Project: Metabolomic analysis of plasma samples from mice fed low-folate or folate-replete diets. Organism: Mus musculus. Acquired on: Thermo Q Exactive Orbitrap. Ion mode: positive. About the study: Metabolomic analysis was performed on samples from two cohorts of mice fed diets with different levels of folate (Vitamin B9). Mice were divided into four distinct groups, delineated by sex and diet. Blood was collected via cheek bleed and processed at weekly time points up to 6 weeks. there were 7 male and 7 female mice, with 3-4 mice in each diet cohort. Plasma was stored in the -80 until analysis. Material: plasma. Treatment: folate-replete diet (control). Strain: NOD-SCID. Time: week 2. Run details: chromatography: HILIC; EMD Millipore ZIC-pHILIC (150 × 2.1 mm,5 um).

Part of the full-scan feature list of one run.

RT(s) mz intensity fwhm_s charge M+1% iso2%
98 86.951 7.1e6 15 - - -
98 89.842 1.6e6 17 - - -
98 312.326 1.2e6 11 - - -
98 856.573 1.1e6 12 - - -
99 758.567 2.6e8 21 1 47 -
99 784.582 8.9e7 20 1 43 -
99 834.599 4.1e7 20 1 55 20
99 84.396 6.2e6 18 - - -
99 87.175 3.6e6 20 - - -
99 90.066 3.4e6 9 - - -
99 87.063 3.2e6 11 - - -
99 92.732 1.9e6 18 - - -
99 794.603 1.8e6 18 - - -
99 87.287 1.8e6 13 - - -
99 84.395 1.4e6 18 - - -
99 766.572 1.2e6 17 1 46 -
100 810.599 7.1e7 22 1 51 -
100 732.552 5.5e6 18 1 43 -
100 772.583 5.1e6 20 - - -
100 796.583 2.5e6 17 1 43 -
100 310.310 2.4e6 15 1 22 -
100 744.553 1.8e6 20 - - -
100 90.177 1.7e6 23 - - -
100 768.587 1.6e6 20 - - -
100 746.568 1.2e6 16 1 48 -
100 92.844 1.2e6 16 - - -
100 768.551 1.1e6 18 1 47 -
101 282.279 5.1e7 15 - - -
101 280.263 1.9e7 15 1 21 -
101 125.000 4.3e6 14 - - -
101 263.237 3.2e6 14 - - -
101 86.950 1.7e6 16 - - -
101 770.567 1.2e6 14 1 55 -
102 760.581 9.9e7 24 1 41 11
102 393.285 3.6e7 16 1 23 -
102 703.573 6.4e6 26 - - -
102 734.568 4.8e6 23 1 43 -
102 84.508 3.7e6 17 - - -
102 90.066 3.5e6 13 - - -
102 279.232 1.7e6 11 - - -
102 267.172 1.1e6 13 - - -
103 800.614 1.6e6 28 1 65 -
103 798.597 1.4e6 17 - - -
103 321.242 1.0e6 11 - - -
105 786.598 1.4e8 26 1 47 18
105 376.259 2.4e7 16 1 22 3
105 87.399 7.1e6 20 - - -
105 87.511 3.5e6 23 - - -
105 256.263 2.1e6 14 - - -
105 84.620 1.9e6 18 - - -
105 563.551 1.4e6 10 - - -
105 838.625 1.3e6 23 1 46 -
105 552.403 1.0e6 25 1 48 -
106 283.282 9.9e6 14 - - -
106 814.625 3.7e6 29 1 28 10
106 239.164 3.3e6 9 1 14 -
106 704.577 2.6e6 24 1 31 -
106 773.586 2.3e6 25 1 54 27
106 265.252 1.4e6 14 - - -
106 395.292 1.2e6 15 - - -
106 453.368 1.2e6 10 - - -
106 278.248 1.0e6 16 - - -
107 184.073 2.4e7 33 - - -
107 548.373 3.9e6 22 1 33 -
107 585.270 2.6e6 8 1 36 -
107 701.557 1.8e6 20 - - -
107 219.195 1.6e6 11 - - -
107 572.371 1.1e6 17 - - -
108 524.371 1.7e8 24 1 28 -
108 568.339 6.0e7 21 1 35 7
108 546.356 2.3e7 23 1 32 -
108 280.136 4.8e6 17 - - -
108 125.000 4.5e6 13 - - -
108 550.388 3.1e6 25 1 37 -
110 502.293 2.5e6 21 - - -
110 526.292 2.1e6 20 1 40 -
110 571.360 1.4e6 16 - - -
111 191.164 1.0e8 9 1 10 -
111 115.112 2.5e7 9 1 7 -
111 173.154 6.7e6 10 1 11 5
111 135.102 6.4e6 10 - - -
111 228.196 2.9e6 16 1 12 -
111 84.508 2.5e6 18 - - -
113 522.356 1.3e8 23 1 29 -
113 115.112 2.3e7 8 1 8 -
113 208.191 3.3e6 10 - - -
113 156.138 2.6e6 9 - - -
113 543.328 2.0e6 24 - - -
113 538.387 1.9e6 23 1 29 -
113 426.357 1.7e6 17 1 29 -
113 813.681 1.0e6 70 1 57 -
114 544.340 9.0e7 22 1 31 -
114 526.377 8.0e6 25 1 19 -
114 510.355 5.0e6 23 1 32 -
114 454.293 2.6e6 20 - - -
114 100.076 1.7e6 11 - - -
115 520.340 2.9e8 22 1 28 -
115 508.339 1.7e6 21 1 33 -
115 519.327 1.6e6 22 - - -
115 185.077 1.5e6 28 - - -
115 400.341 1.4e6 15 1 27 -
115 608.385 1.1e6 13 - - -
116 496.340 3.6e8 23 1 27 5
116 542.324 5.6e6 23 - - -
116 478.292 2.9e6 21 1 26 -
116 237.148 2.1e6 11 - - -
116 482.360 1.5e6 24 - - -
116 296.131 1.4e6 11 - - -
117 482.324 3.5e6 21 1 26 -
117 564.358 2.2e6 11 1 33 -
117 991.670 1.5e6 18 1 42 -
117 269.099 1.3e6 20 - - -
117 254.211 1.0e6 9 - - -
118 494.324 1.4e7 20 1 30 -
118 518.323 5.7e6 24 - - -
118 499.348 2.3e6 20 - - -
118 370.295 1.2e6 16 - - -
119 476.306 9.3e6 9 1 23 9
121 149.023 2.4e6 108 - - -
122 131.107 4.2e6 5 - - -
122 468.308 2.1e6 18 - - -
122 166.144 1.3e6 6 - - -
122 347.222 1.2e6 17 - - -
122 415.253 1.2e6 8 - - -
123 135.101 2.5e7 3 - - -
123 149.117 2.4e7 6 1 7 -
123 432.280 2.0e7 9 1 20 3
123 117.091 9.3e6 6 - - -
123 512.335 1.4e6 16 1 36 -
124 388.254 3.1e7 8 1 17 3
124 136.105 6.4e6 3 - - -
125 226.180 4.3e7 7 1 15 -
125 244.191 1.4e7 7 1 15 -
125 371.227 4.5e6 8 1 20 -
125 198.185 2.8e6 7 - - -
125 180.175 2.3e6 7 - - -
125 200.128 1.5e6 7 - - -
125 208.170 1.3e6 7 - - -
125 343.295 1.2e6 13 - - -
125 163.148 1.0e6 6 - - -
126 327.201 1.4e7 8 1 15 -
126 193.143 1.3e6 8 - - -
128 135.102 4.3e8 8 1 7 1
128 89.060 5.8e7 8 1 4 -
128 344.227 4.0e7 8 1 15 12
128 73.065 3.6e7 10 1 6 -
128 117.091 2.8e7 7 1 7 -
128 114.091 2.4e7 6 1 7 -
128 130.086 1.4e7 9 1 6 -
128 152.128 1.3e7 8 1 7 -
128 312.218 4.5e6 6 1 12 -
128 311.222 1.4e6 6 - - -
128 91.075 1.3e6 8 - - -
128 533.325 1.2e6 8 - - -
128 158.118 1.1e6 8 - - -
128 428.301 1.1e6 6 - - -
128 107.070 1.1e6 8 - - -
130 283.175 3.5e7 7 1 15 2
130 73.065 3.3e7 13 1 7 -
130 300.201 3.1e7 7 1 12 -
130 212.164 5.2e6 5 1 12 -
130 230.175 1.4e6 6 - - -
131 302.196 2.9e8 6 1 17 2
131 239.149 9.6e7 6 1 10 1
131 248.222 1.8e7 9 1 14 -
131 256.175 1.1e7 6 1 12 4
131 133.086 4.4e6 10 1 5 8
131 222.058 3.1e6 5 - - -
131 102.091 2.1e6 6 - - -
131 184.170 1.7e6 13 - - -
131 265.164 1.4e6 5 - - -
131 314.232 1.3e6 6 - - -
131 288.217 1.1e6 6 - - -
131 274.183 1.1e6 7 - - -
132 218.102 2.2e7 12 1 12 -
132 130.050 9.4e6 12 1 6 -
132 172.060 3.9e6 10 - - -
132 412.209 2.5e6 10 - - -
132 177.112 2.3e6 10 - - -
132 310.201 1.9e6 5 - - -
132 198.149 1.8e6 5 - - -
132 176.092 1.5e6 12 - - -
132 827.748 1.4e6 9 3 127 -
132 158.081 1.2e6 9 - - -
132 84.508 1.1e6 18 - - -
132 84.044 1.1e6 9 - - -
132 172.097 1.0e6 13 - - -
133 402.212 1.7e6 6 1 28 -
133 200.092 1.4e6 10 - - -
137 195.123 2.9e7 15 1 8 -
138 247.166 2.7e6 22 1 18 -
138 120.081 1.2e6 26 - - -
143 146.980 1.7e6 16 - - -
145 246.206 1.1e7 22 1 16 -
145 260.186 1.2e6 37 - - -
146 125.071 2.9e6 22 - - -
146 84.284 1.6e6 9 - - -
149 146.980 1.8e6 12 - - -
150 181.026 1.5e6 12 - - -
152 85.076 1.0e6 7 - - -
